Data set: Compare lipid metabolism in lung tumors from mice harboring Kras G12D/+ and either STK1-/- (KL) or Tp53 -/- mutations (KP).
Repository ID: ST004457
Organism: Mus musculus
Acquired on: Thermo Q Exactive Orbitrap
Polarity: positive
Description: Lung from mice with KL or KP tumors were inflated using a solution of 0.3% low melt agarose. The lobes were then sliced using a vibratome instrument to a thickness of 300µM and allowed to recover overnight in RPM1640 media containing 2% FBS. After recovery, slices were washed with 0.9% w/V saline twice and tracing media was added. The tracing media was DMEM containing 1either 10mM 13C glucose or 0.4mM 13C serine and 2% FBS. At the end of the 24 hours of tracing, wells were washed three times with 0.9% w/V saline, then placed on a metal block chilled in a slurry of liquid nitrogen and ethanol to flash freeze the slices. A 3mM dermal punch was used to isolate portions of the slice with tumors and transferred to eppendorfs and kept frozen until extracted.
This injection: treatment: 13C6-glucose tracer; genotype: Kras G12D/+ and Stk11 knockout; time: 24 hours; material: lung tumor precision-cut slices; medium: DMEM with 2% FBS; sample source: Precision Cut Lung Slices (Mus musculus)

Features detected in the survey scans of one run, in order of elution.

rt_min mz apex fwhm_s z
11.18 759.554 8.7e5 4 -
11.19 771.514 8.5e6 6 1
11.19 588.555 4.0e6 6 -
11.19 708.551 3.6e6 5 1
11.19 729.605 3.1e6 7 1
11.19 756.557 3.0e6 7 -
11.19 583.538 3.0e6 6 1
11.19 723.584 2.6e6 9 -
11.19 774.584 2.6e6 6 1
11.19 1511.052 1.8e6 5 1
11.19 1466.089 1.4e6 4 1
11.19 760.585 1.2e6 9 -
11.19 780.606 1.1e6 6 -
11.19 732.553 1.0e6 11 -
11.20 1520.038 1.7e6 5 1
11.20 733.618 1.6e6 6 -
11.20 1613.091 1.5e6 6 -
11.21 677.559 7.0e6 5 1
11.21 783.615 1.1e6 8 -
11.22 774.563 3.3e6 7 1
11.22 802.594 1.4e6 5 -
11.22 538.519 1.2e6 6 -
11.22 606.616 9.4e5 4 -
11.22 746.532 9.1e5 4 -
11.22 1660.088 2.3e6 3 1
11.22 736.490 1.9e6 6 1
11.22 565.518 1.1e6 5 -
11.22 933.546 8.6e5 4 -
11.23 1477.047 4.2e6 5 1
11.23 777.573 3.6e6 4 1
11.23 662.475 3.3e6 6 1
11.23 810.567 2.1e6 15 1
11.23 833.565 2.1e6 8 1
11.23 954.830 2.0e6 28 -
11.23 1594.090 1.1e6 5 -
11.23 795.559 9.4e5 14 -
11.23 779.602 9.1e5 6 -
11.24 654.544 7.0e6 9 1
11.24 931.600 5.6e6 4 1
11.24 914.573 3.6e6 5 1
11.24 1636.089 3.3e6 4 1
11.24 1591.079 1.1e6 6 1
11.24 622.479 9.4e5 6 -
11.25 744.574 1.8e6 4 -
11.25 894.587 1.2e6 5 -
11.25 583.323 1.2e6 6 -
11.25 747.584 1.1e6 2 -
11.25 919.640 9.5e5 6 -
11.26 852.553 8.6e6 5 1
11.26 950.816 4.9e6 39 1
11.26 1432.037 4.5e6 5 1
11.26 742.567 3.1e6 4 -
11.26 739.558 2.1e6 5 -
11.26 740.561 2.0e6 5 -
11.26 738.554 1.5e6 4 -
11.26 640.577 1.5e6 6 -
11.26 1615.077 1.4e6 3 1
11.26 641.581 1.2e6 6 -
11.26 697.586 9.4e5 4 -
11.26 638.571 8.7e5 5 -
11.27 883.600 4.5e6 6 1
11.27 1774.120 3.7e6 4 1
11.27 741.564 3.4e6 4 -
11.27 1456.036 3.3e6 3 1
11.27 745.578 2.8e6 4 -
11.27 913.620 1.7e6 5 1
11.27 827.663 1.6e6 5 1
11.27 822.563 1.5e6 7 1
11.27 699.592 1.5e6 4 -
11.27 639.574 1.2e6 4 -
11.27 710.510 1.2e6 5 -
11.27 912.616 1.0e6 4 -
11.27 635.561 1.0e6 4 1
11.27 916.630 9.6e5 4 1
11.28 620.565 4.4e6 6 1
11.28 743.571 4.1e6 5 -
11.28 866.573 3.9e6 6 1
11.28 909.545 3.6e6 6 1
11.28 642.584 2.0e6 6 1
11.28 856.568 1.9e6 8 -
11.28 930.820 1.3e6 13 -
11.28 896.593 1.3e6 6 -
11.28 762.600 1.2e6 9 -
11.28 1750.120 1.2e6 4 1
11.28 921.647 1.0e6 4 -
11.28 646.598 1.0e6 6 -
11.28 900.608 8.8e5 4 1
11.28 809.604 2.6e6 5 1
11.28 750.504 2.3e6 5 1
11.28 1650.086 1.1e6 12 -
11.29 1458.052 5.5e6 6 1
11.29 693.600 3.1e6 4 1
11.29 675.589 1.6e6 4 -
11.29 1618.095 1.2e6 8 1
11.29 1663.105 1.1e6 8 1
11.30 832.567 2.9e6 6 -
11.30 764.531 2.2e6 11 1
11.30 787.566 2.2e6 5 1
11.30 786.563 2.1e6 5 -
11.30 785.559 1.8e6 5 -
11.30 649.400 1.3e6 5 1
11.30 1506.052 1.2e6 3 1
11.31 828.553 7.7e6 6 1
11.31 797.564 1.4e6 5 -
11.31 800.519 9.8e5 4 -
11.32 766.538 3.8e6 6 1
11.32 727.575 3.5e6 5 -
11.32 789.573 2.5e6 5 1
11.32 707.572 2.0e6 5 1
11.32 712.527 1.8e6 6 1
11.32 847.597 1.7e6 4 -
11.32 1723.099 1.5e6 4 1
11.32 1420.037 1.2e6 4 -
11.32 807.597 1.0e6 11 1
11.32 755.621 9.2e5 9 -
11.32 594.485 9.0e5 5 -
11.33 823.547 9.4e6 5 1
11.33 705.564 2.5e6 4 1
11.33 1482.052 1.6e6 7 1
11.33 1676.102 1.2e6 4 -
11.33 844.614 1.1e6 5 -
11.33 1699.099 1.1e6 7 1
11.34 862.624 8.1e6 5 1
11.34 1435.055 2.6e6 10 -
11.34 1422.051 2.2e6 5 1
11.34 686.476 2.2e6 6 1
11.34 698.541 1.7e6 5 1
11.34 700.549 1.5e6 6 -
11.34 1635.081 9.8e5 3 -
11.35 1508.067 5.1e6 6 1
11.35 846.594 3.1e6 5 -
11.35 662.511 2.6e6 6 1
11.35 1553.077 2.2e6 5 1
11.35 743.541 1.5e6 14 -
11.35 1512.084 1.5e6 4 -
11.35 1648.078 1.3e6 6 1
11.35 1566.073 1.1e6 9 1
11.35 859.528 1.0e6 9 -
11.35 1601.081 1.0e6 12 -
11.35 767.580 3.5e6 5 -
11.35 822.594 3.3e6 5 -
11.35 763.567 3.3e6 5 1
11.35 802.557 1.9e6 5 -
11.35 1617.094 1.4e6 8 -
11.35 1446.053 1.2e6 4 1
11.35 820.547 9.1e5 3 -
11.36 740.571 8.5e6 6 -
11.36 1505.078 5.1e6 5 1
11.36 1529.079 4.4e6 5 1
11.36 1434.051 3.9e6 12 -
11.36 819.584 3.8e6 5 1
11.36 769.588 2.9e6 5 1
11.36 762.563 2.6e6 5 -
11.36 1587.082 1.9e6 5 1
11.36 1611.083 1.9e6 5 1
11.36 776.521 1.6e6 5 -
11.36 620.591 1.3e6 12 1
11.36 858.524 1.1e6 11 -
11.36 1559.091 8.9e5 6 -
11.37 747.594 6.5e6 7 1
11.37 798.594 5.7e6 6 -
11.37 736.490 4.3e6 6 1
11.37 608.550 3.0e6 11 1
11.37 797.530 2.2e6 6 -
11.37 782.571 1.9e6 4 -
11.37 933.616 1.8e6 5 1
11.37 739.500 1.6e6 5 -
11.37 821.530 1.2e6 6 -
11.37 1600.080 1.2e6 4 -
11.37 617.581 9.3e5 5 -
11.38 930.606 4.3e6 6 1
11.38 742.537 3.2e6 15 -
11.38 823.598 1.4e6 5 -
11.38 618.584 1.2e6 8 -
11.38 779.601 1.0e6 3 -
11.38 619.588 9.2e5 5 -
11.39 753.574 5.3e6 5 -
11.39 913.579 3.8e6 6 -
11.39 753.523 3.1e6 9 -
11.39 786.506 9.1e5 6 -
11.40 1462.074 9.2e6 8 -
11.40 790.549 5.9e6 10 1
11.40 736.584 5.1e6 5 1
11.40 656.560 2.4e6 8 -
11.40 796.548 2.2e6 4 1
11.40 694.479 1.8e6 6 1
11.40 1543.075 1.2e6 7 1
11.40 916.588 1.1e6 6 -
11.40 1624.079 9.6e5 8 1
11.41 715.501 2.5e6 6 1
11.41 955.833 1.1e6 10 -
11.41 1394.057 1.0e6 5 1
11.42 712.491 7.6e6 5 1
11.42 738.542 3.8e6 6 1
11.42 826.592 9.4e5 7 1
11.42 672.553 8.9e5 4 -
11.42 1534.083 7.2e6 5 1
11.42 752.519 6.8e6 9 -
11.42 929.817 4.6e6 21 -
11.42 814.591 3.9e6 6 -
11.42 715.575 2.6e6 5 1
11.42 899.779 1.5e6 15 -
11.42 896.768 1.5e6 19 -
11.42 1542.071 1.4e6 7 -
11.42 838.595 1.0e6 5 -
11.42 554.513 9.4e5 7 -
11.43 691.500 4.3e6 6 -
11.43 905.817 3.5e6 30 1
11.43 873.584 2.2e6 5 1
11.43 834.525 2.2e6 9 1
11.43 534.488 1.9e6 4 1
11.43 1609.103 1.2e6 5 -
11.43 594.544 9.5e5 6 -
11.44 596.565 8.7e6 5 1
11.44 591.534 5.6e6 5 1
11.44 784.584 3.8e6 5 1
11.44 785.605 2.3e6 5 1
11.44 768.582 1.6e6 9 -
11.44 862.785 1.4e6 17 1
11.44 790.574 1.4e6 5 1
11.44 763.547 1.2e6 5 -
11.45 653.550 9.2e6 9 1
11.45 817.599 6.4e6 6 -
11.45 820.738 3.0e6 12 1
11.45 826.535 1.9e6 4 1
11.45 772.547 1.4e6 5 1
11.45 850.559 1.1e6 11 1
11.46 820.609 8.8e6 6 -
11.46 833.653 8.6e6 6 1
11.46 831.646 7.6e6 6 1
11.46 889.579 7.0e6 5 -
11.46 818.603 6.2e6 6 -
11.46 829.639 6.1e6 6 1
11.46 1510.083 5.7e6 5 1
11.46 837.666 5.5e6 6 1
11.46 842.590 5.1e6 4 1
11.46 1448.068 4.1e6 5 1
11.46 953.826 3.0e6 30 -
11.46 815.593 2.9e6 6 -
11.46 824.580 1.8e6 9 1
11.46 746.533 1.6e6 7 -
11.46 889.794 1.4e6 11 1
11.46 516.425 1.2e6 5 -
11.46 657.564 1.2e6 8 -
11.46 741.542 1.2e6 5 -
11.46 865.795 1.2e6 41 -
11.46 1255.788 1.1e6 5 1
11.46 886.785 1.0e6 11 -
11.46 832.778 9.0e5 7 -
11.47 906.606 7.6e6 5 -
11.47 823.748 5.5e6 12 1
11.47 632.560 3.6e6 5 1
11.47 816.596 3.5e6 10 -
11.47 802.535 1.9e6 4 -
11.47 825.563 1.8e6 5 1
11.47 841.680 1.6e6 5 -
11.47 564.429 1.6e6 4 1
11.47 893.592 1.2e6 3 -
11.47 729.574 1.1e6 5 -
11.47 1522.082 1.1e6 5 1
11.47 848.610 9.1e5 4 -
11.48 765.516 6.7e6 4 1
11.48 1562.106 2.1e6 4 -
11.48 691.574 1.7e6 5 1
11.48 835.621 1.7e6 3 1
11.48 909.616 1.5e6 6 1
11.48 1584.099 1.1e6 9 -
11.48 728.571 8.7e5 6 -
11.49 646.581 2.1e6 5 1
11.49 1474.083 4.2e6 5 1
11.49 688.527 3.3e6 5 1
11.49 894.599 2.6e6 5 1
11.49 1499.085 1.7e6 11 -
11.49 1608.099 1.1e6 7 -
11.49 773.610 9.7e5 3 -
11.49 638.558 9.5e5 2 -
11.49 733.586 9.5e5 6 -
11.49 1501.092 9.3e5 5 1
11.50 1512.097 9.5e6 5 1
11.50 881.578 7.4e6 4 1
11.50 1516.112 4.7e6 4 -
11.50 764.557 1.5e6 4 -
11.50 637.555 1.1e6 6 -
11.50 771.603 1.0e6 7 -
11.51 897.584 2.2e6 3 -
11.51 762.600 8.8e5 4 -
11.52 741.515 5.4e6 5 1
11.52 636.496 3.3e6 4 1
11.52 681.523 3.0e6 5 1
11.52 1507.119 2.5e6 4 1
11.52 1634.114 2.3e6 4 1
11.52 1581.134 2.0e6 3 1
11.53 719.627 9.4e6 4 1
11.53 709.593 7.0e6 4 1
11.53 727.654 6.4e6 5 1
11.53 1442.078 2.6e6 4 1
11.53 1393.110 1.6e6 4 1
11.53 779.588 1.5e6 4 -
11.53 1521.170 1.4e6 3 1
11.53 870.600 1.1e6 4 -
11.53 1427.138 8.8e5 2 -
11.54 723.640 8.4e6 4 1
11.54 1557.135 4.1e6 3 1
11.54 717.514 3.5e6 5 -
11.54 613.555 2.6e6 4 1
11.54 1418.179 2.5e6 2 1
11.54 873.584 1.9e6 4 1
11.54 1533.133 1.8e6 4 1
11.54 1611.117 1.7e6 4 -
11.54 1511.137 1.6e6 3 -
11.54 1613.127 1.6e6 5 1
11.54 1446.091 8.7e5 4 -
11.55 712.526 6.4e6 4 1
11.55 731.668 2.0e6 4 -
11.55 1526.187 1.8e6 4 1
11.55 1416.174 1.6e6 3 -
11.55 692.549 1.3e6 5 1
11.55 810.599 9.5e5 5 -
11.56 776.580 2.1e6 5 1
11.56 582.544 1.9e6 6 -
11.56 1587.113 1.9e6 4 1
11.56 1585.103 1.7e6 3 -
11.56 579.534 1.5e6 7 -
11.56 836.521 1.3e6 4 -
11.56 1421.039 1.1e6 8 -
11.56 837.594 1.0e6 7 -
11.56 1560.099 7.0e6 4 1
11.56 1419.139 3.1e6 4 1
11.56 1424.067 3.1e6 4 1
11.56 1414.120 3.0e6 3 -
11.56 661.527 2.8e6 5 1
11.56 1417.132 2.3e6 4 1
11.56 1498.082 1.8e6 6 -
11.56 1432.182 1.3e6 3 1
11.56 1539.183 1.1e6 3 -
11.56 762.542 1.1e6 5 -
11.56 803.538 9.4e5 8 -
11.56 1612.119 9.3e5 5 -
11.56 841.679 9.1e5 4 -
11.57 795.562 2.2e6 6 -
11.57 795.603 1.6e6 4 -
11.57 520.508 1.6e6 9 -
11.57 1495.117 1.6e6 8 1
11.57 797.609 1.6e6 6 -
11.57 1610.113 1.5e6 9 -
11.57 1429.172 1.2e6 3 1
11.57 765.584 1.1e6 7 -
11.57 1396.074 1.0e6 5 -
11.57 1431.089 9.6e5 3 -
11.58 734.631 9.2e6 7 -
11.58 1436.068 7.5e6 7 1
11.58 700.573 2.6e6 4 1
11.58 1504.147 1.7e6 7 -
11.58 1523.129 1.6e6 4 1
11.58 688.581 1.1e6 7 -
11.58 1541.191 1.1e6 6 -
11.58 1480.145 8.7e5 4 -
11.59 1511.087 3.6e6 6 -
11.59 1435.053 1.4e6 7 -
11.59 1506.152 1.2e6 5 -
11.59 1426.073 1.0e6 6 -
11.59 1500.090 1.0e6 11 -
11.60 793.597 1.6e6 6 -
11.60 792.593 1.5e6 6 -
11.60 1448.189 1.2e6 5 -
11.60 865.579 1.1e6 8 -
11.60 682.561 1.1e6 7 -
11.60 1518.070 9.9e5 5 -
11.61 812.522 2.9e6 6 1
11.61 1501.135 2.5e6 5 1
11.61 705.525 1.5e6 6 -
11.61 1420.036 1.4e6 5 -
11.61 882.605 1.3e6 4 -
11.62 1434.050 1.6e6 6 -
11.62 744.493 1.5e6 7 -
11.63 714.542 5.4e6 7 -
11.63 1444.037 4.1e6 5 1
11.63 1474.083 2.7e6 4 -
11.63 738.541 2.3e6 5 1
11.63 742.519 2.2e6 5 -
11.63 656.568 1.3e6 4 -
11.64 747.563 7.0e6 5 1
11.64 1450.083 5.2e6 4 1
11.64 771.563 3.6e6 5 1
11.64 670.480 3.1e6 5 1
11.64 1494.115 2.2e6 7 -
11.64 1470.088 2.1e6 3 1
11.64 1478.100 9.6e5 4 -
11.65 704.523 4.2e6 4 -
11.65 1494.050 1.5e6 3 -
11.65 1586.110 1.4e6 14 1
11.65 825.755 1.1e6 5 -
11.65 1505.149 1.0e6 8 -
11.65 915.595 1.0e6 3 -
11.66 741.516 4.9e6 4 -
11.66 1483.093 2.5e6 3 -
11.66 715.546 2.2e6 5 -
11.66 932.622 1.8e6 4 -
11.66 790.574 1.7e6 2 -
11.66 773.610 1.1e6 5 -
